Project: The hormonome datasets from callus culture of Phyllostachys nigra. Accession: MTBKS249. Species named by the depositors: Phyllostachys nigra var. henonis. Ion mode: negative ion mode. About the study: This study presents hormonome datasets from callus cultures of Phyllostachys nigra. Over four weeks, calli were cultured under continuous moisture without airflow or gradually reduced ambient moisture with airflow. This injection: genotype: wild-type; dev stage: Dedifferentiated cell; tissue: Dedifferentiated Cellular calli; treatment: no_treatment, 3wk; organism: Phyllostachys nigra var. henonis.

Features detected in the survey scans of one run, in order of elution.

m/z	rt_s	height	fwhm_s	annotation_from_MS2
290.988	365	1.7e3	3
291.008	365	1.4e3	7
289.058	365	2.5e3	6
289.113	366	3.9e3	4
289.039	366	1.6e3	4
291.091	366	2.7e5	5
289.025	367	3.8e3	3
291.181	368	1.4e5	5
291.172	369	2.9e4	3
289.166	369	1.9e6	3
291.128	378	2.1e4	8
291.164	379	7.2e3	4
291.062	379	5.8e3	3
289.093	380	2.9e4	12
290.988	380	1.3e3	4
289.076	381	1.8e4	10
289.113	381	1.1e5	4
291.181	383	1.4e5	7
291.108	384	9.2e4	9
289.120	385	4.8e4	5
291.098	385	1.1e5	6
291.091	387	1.0e6	5
291.145	387	1.4e5	8
289.166	387	1.8e6	6
289.130	388	2.7e5	5
289.104	392	5.2e3	5
291.122	392	1.4e3	4
291.172	397	2.3e4	6
289.166	397	1.4e6	6
289.076	399	1.1e4	7
289.061	399	2.5e3	3
291.182	401	1.4e5	9
289.130	401	3.8e5	5
291.091	402	1.1e5	13
291.127	410	1.7e3	5
289.121	410	3.2e4	5
291.096	412	8.1e5	4
289.130	413	6.3e5	5
290.988	415	1.6e3	9
289.183	415	1.2e4	5
289.188	415	4.5e3	3
289.105	416	1.3e4	4
291.145	417	2.9e5	5
289.012	419	8.1e3	9
289.166	422	2.2e6	8
291.171	422	3.9e4	8
291.072	422	8.1e3	9
291.109	425	6.7e4	7
289.092	426	6.5e5	4
289.084	430	1.8e4	5
291.091	431	1.6e5	8
291.181	432	1.3e5	17
291.145	432	3.8e5	6
289.166	435	3.0e6	5
291.171	436	5.0e4	5
290.988	437	1.9e3	6
291.161	438	1.6e3	5
289.103	438	9.5e3	4
289.084	440	6.9e4	5
291.091	440	1.9e5	5
291.099	443	1.7e5	4
289.120	443	2.0e4	4
289.062	443	1.8e4	23
289.182	443	3.1e3	2
291.136	446	9.8e3	16
290.988	449	1.2e3	3
141.031	452	3.5e3	2
137.044	452	1.1e4	4
137.049	452	4.2e3	4
141.092	453	1.3e4	6
136.991	453	1.8e3	4
140.986	454	3.3e4	3
141.056	454	2.5e4	10
136.999	456	1.1e3	19
141.050	456	6.8e3	6
137.036	457	3.6e3	16
136.991	457	2.6e3	4
141.019	458	2.0e4	71
140.986	459	3.8e4	2
137.020	459	1.4e4	6
141.017	460	3.6e4	50
140.986	461	3.8e4	4
136.991	462	2.3e3	14
137.004	464	2.6e3	41
137.097	465	9.6e2	14
140.986	465	3.5e4	2
137.061	467	2.8e3	18
137.036	467	2.8e3	2
137.030	469	1.1e3	4
140.986	470	3.9e4	4
137.036	470	3.3e3	13
141.050	470	2.4e4	8
137.061	472	3.7e3	4
141.031	473	3.6e3	22
140.994	475	5.6e2	3
141.031	475	3.3e3	2
136.974	477	1.1e3	4
141.044	478	3.7e3	3
141.044	480	5.8e3	4
141.050	481	8.4e5	7
137.061	482	9.7e3	6
137.044	482	1.4e3	4
137.024	486	2.1e5	13
140.994	487	7.7e2	4
137.029	487	9.5e2	8
140.986	489	3.9e4	6
141.092	489	1.6e4	16
141.067	492	7.6e2	4
137.097	495	2.3e3	3
137.097	496	2.8e3	4
141.056	501	2.2e4	9
136.991	502	1.9e3	5
141.031	503	3.5e3	27
141.002	503	3.6e3	8
140.986	505	3.6e4	12
136.999	506	1.3e3	9
137.052	508	1.6e3	5
137.049	508	1.5e3	5
137.036	511	3.3e3	21
140.986	513	3.8e4	7
137.097	513	8.8e2	10
137.061	515	2.3e3	5
136.991	515	2.3e3	6
141.038	516	5.2e3	5
141.092	516	2.2e4	6
137.044	518	1.3e3	14
136.991	519	1.6e3	5
137.004	521	2.0e3	21
141.056	521	1.3e4	12
141.031	521	3.9e3	3
347.099	524	1.1e4	4
347.118	524	2.4e4	4
349.070	525	2.4e3	7
347.147	526	1.5e4	5
349.224	528	4.7e4	9
349.105	528	3.7e4	8
347.172	528	2.5e5	6
349.187	529	2.5e5	5
347.162	531	9.2e4	4
347.090	531	1.3e4	11
349.151	532	3.8e5	16
347.145	532	1.6e4	4
347.199	536	1.5e3	3
349.070	536	1.2e3	2
349.214	537	2.0e3	4
347.191	541	8.0e4	5
349.163	543	2.1e6	4
347.080	544	3.3e3	5
349.224	545	6.5e4	6
347.226	545	6.9e3	5
349.174	545	1.8e4	2
347.117	546	8.3e3	6
347.199	548	2.1e3	5
346.995	550	8.7e4	47
349.212	550	1.5e3	4
349.094	552	3.5e5	4
347.007	552	1.6e3	3
349.187	553	2.6e5	11
347.227	554	8.1e3	6
346.962	556	2.2e3	5
347.079	557	2.7e3	14
349.224	560	3.5e4	6
347.198	560	4.9e3	4
349.162	561	5.6e3	4
347.126	563	3.4e5	5
349.214	564	2.4e3	9
347.135	564	4.9e5	5
349.141	566	3.9e4	6
347.227	566	9.0e3	9
347.078	569	8.6e3	3
349.132	570	1.6e4	3
349.051	570	3.3e3	3
179.108	573	1.9e3	10
174.049	573	1.3e3	5
179.072	575	5.1e4	9
174.122	575	6.8e2	2
179.088	578	5.2e4	5
174.122	579	4.6e2	2
179.014	579	3.2e4	63
179.119	582	1.5e4	5
179.091	584	5.4e3	5
174.085	590	1.2e5	5
174.122	592	9.3e3	5
174.097	595	2.1e3	6
174.049	595	1.7e3	25
179.056	595	6.7e3	69
178.999	602	4.1e3	119
178.994	602	3.6e3	119
179.035	604	1.6e5	7
174.041	604	2.5e3	50
179.048	607	8.3e4	5
174.122	607	9.7e2	5
179.002	612	4.5e3	5
179.010	613	1.0e4	40
174.049	615	1.2e3	9
179.119	617	3.3e4	5
174.097	618	2.4e3	9
174.122	624	6.2e3	7
174.049	624	1.3e3	4
179.072	626	4.1e4	8
179.030	632	7.9e2	3
179.088	636	6.5e5	6
179.066	638	7.4e2	2
174.085	638	6.6e4	6
174.049	640	1.6e3	5
174.110	640	1.5e3	5
174.056	643	1.9e4	6	C10H8NO2-
178.978	646	3.2e4	13
174.049	654	1.4e3	10
174.110	660	2.9e3	6
179.072	661	4.4e5	7
179.081	662	1.9e3	3
174.122	663	2.5e4	5
174.085	666	3.4e4	11
174.078	670	4.8e3	6
179.087	670	8.4e2	4
179.072	673	4.0e5	6
174.122	673	2.2e4	11
179.108	675	2.1e3	20
174.077	683	1.3e3	4
179.035	683	8.9e5	6
179.045	684	4.5e3	5
263.035	692	4.4e3	40
269.249	692	1.8e3	4
263.129	694	4.0e3	23
269.249	697	1.7e3	7
263.093	699	3.7e4	7
263.041	701	1.3e3	3
269.123	703	5.2e3	10
269.115	703	2.1e3	23
269.129	703	1.2e3	4
269.088	705	5.5e3	19
269.249	707	1.8e3	7
269.151	708	2.7e3	13
269.059	708	2.5e3	6
263.140	709	4.4e3	8
269.212	711	5.9e3	179
263.124	717	4.6e3	5
269.159	720	1.9e3	16
269.151	720	3.1e3	3
263.041	721	1.0e3	3
269.151	723	3.1e3	3
269.167	724	1.1e4	5
269.078	725	2.0e3	5
269.094	727	1.4e4	4
269.115	727	5.8e3	12
269.067	728	2.9e3	41
263.129	728	5.5e4	5
263.093	730	2.8e4	8
263.113	730	1.5e4	4
263.140	731	8.7e3	5
269.103	732	2.5e5	6
263.041	735	1.3e3	4
269.151	735	1.8e3	2
269.159	735	1.2e3	4
269.176	737	1.9e4	5
269.088	737	5.9e3	13
269.123	738	1.8e4	5
263.150	740	9.5e4	4
269.060	741	2.6e3	6
269.249	741	1.6e3	11
269.093	743	6.3e4	4
269.159	745	4.0e4	4
269.046	745	5.5e3	6
263.104	747	7.3e5	5
269.115	747	3.0e3	16
269.151	749	1.5e4	4
263.140	749	5.3e3	8
263.093	756	5.5e5	4
269.068	757	2.9e3	21
269.159	759	2.1e3	12
263.069	761	3.6e3	8
269.150	761	1.8e4	5
263.035	762	1.6e3	5
269.046	765	2.2e3	6
262.976	766	1.4e3	2
269.159	767	2.0e3	3
269.249	767	1.8e3	3
263.150	768	1.1e4	5
263.041	770	1.3e3	6
269.249	772	1.6e3	7
263.129	772	5.8e4	4
263.140	774	3.3e3	6
269.176	775	5.6e4	5
269.061	777	2.4e3	5
263.035	777	2.3e3	6
269.130	777	1.1e4	4
269.103	778	5.1e4	7
263.041	778	1.3e3	3
263.113	779	2.6e3	11
269.140	780	2.2e5	6
269.181	782	3.0e3	2
263.177	782	4.6e3	4
269.167	784	1.1e6	5
269.176	787	3.5e4	7
263.129	787	6.5e5	4
269.025	788	2.4e3	5
269.046	789	2.1e3	6
269.151	790	2.8e3	2
263.025	790	3.4e3	5
262.976	792	1.4e3	7
263.035	794	1.4e3	8
269.059	795	1.6e3	4
268.999	797	5.7e4	6
269.151	799	4.3e3	7
269.123	799	8.8e3	8
269.005	801	1.2e3	3
269.068	801	3.2e3	11
269.176	803	2.8e4	5
269.159	804	4.0e4	6
263.069	804	2.4e3	9
263.177	805	1.0e3	2
263.035	807	1.5e3	10
263.177	809	1.2e3	3
263.056	810	3.5e3	11
268.999	811	2.7e4	5
269.088	814	1.0e4	60
269.151	815	2.7e3	29
269.167	818	1.2e3	3
263.035	820	2.5e3	6
269.115	820	8.6e3	14
263.042	821	1.4e3	4
269.006	821	1.6e3	3
269.123	821	5.7e3	9
262.988	822	1.2e4	6
262.977	825	1.1e3	3
263.057	826	3.2e3	4
263.149	826	4.6e3	9
263.035	828	2.1e3	3
269.006	829	1.7e3	3
263.069	830	2.2e3	8
269.082	832	9.8e4	5
269.176	832	2.8e4	10
263.041	833	1.6e3	10
269.035	834	1.7e3	3
263.035	838	1.7e3	8
269.067	840	2.6e3	6
269.059	840	2.4e3	6
269.006	840	1.4e3	2
263.041	844	1.7e3	5
268.999	844	1.3e4	5
263.140	844	5.8e3	5
263.069	845	1.6e3	9
263.113	846	2.6e3	12
263.056	847	1.9e3	17
269.067	847	1.7e3	3
269.151	847	2.5e3	5
269.159	848	2.4e3	10
263.087	848	2.6e3	3
263.035	850	1.8e3	14
263.068	852	1.1e3	3
263.042	852	1.9e3	15
269.123	853	2.1e3	6
268.980	853	1.4e3	4
269.176	856	2.9e5	6
263.177	856	1.6e3	4
269.006	859	1.5e3	12
263.104	860	2.0e4	6
263.068	863	1.1e3	3
269.130	865	2.3e3	4
263.006	865	2.5e4	5
269.059	866	1.2e3	4
269.166	866	7.2e2	2
263.150	867	1.9e3	4
269.123	867	2.8e3	6
269.151	867	1.4e3	5
269.115	867	6.1e2	2
263.140	867	1.1e4	5
268.999	867	2.5e3	7
263.056	869	2.1e3	3
263.035	869	2.3e3	3
269.082	870	1.7e3	3
214.003	872	1.3e3	5
214.072	872	1.6e3	8
214.036	872	1.1e3	3
209.102	872	2.1e3	10
208.985	872	1.1e3	3
209.057	875	1.8e3	14
214.117	876	2.0e5	5
208.985	877	1.7e3	12
209.077	878	1.8e3	6
214.134	880	3.5e4	4
214.159	880	1.4e4	2
214.182	880	7.3e3	3
209.155	881	9.9e2	6
214.145	882	5.5e6	6
209.014	887	1.3e3	13
214.036	889	1.1e3	3
214.063	889	1.5e3	9
214.072	890	1.4e3	7
209.067	891	1.1e4	149
209.005	891	6.0e3	149
209.102	894	7.2e4	6
214.109	896	1.7e5	7
209.061	897	1.1e3	2
209.155	897	1.2e3	5
214.036	898	1.1e3	3
208.985	899	1.4e3	4
214.063	900	1.8e3	12
209.057	902	1.5e3	22
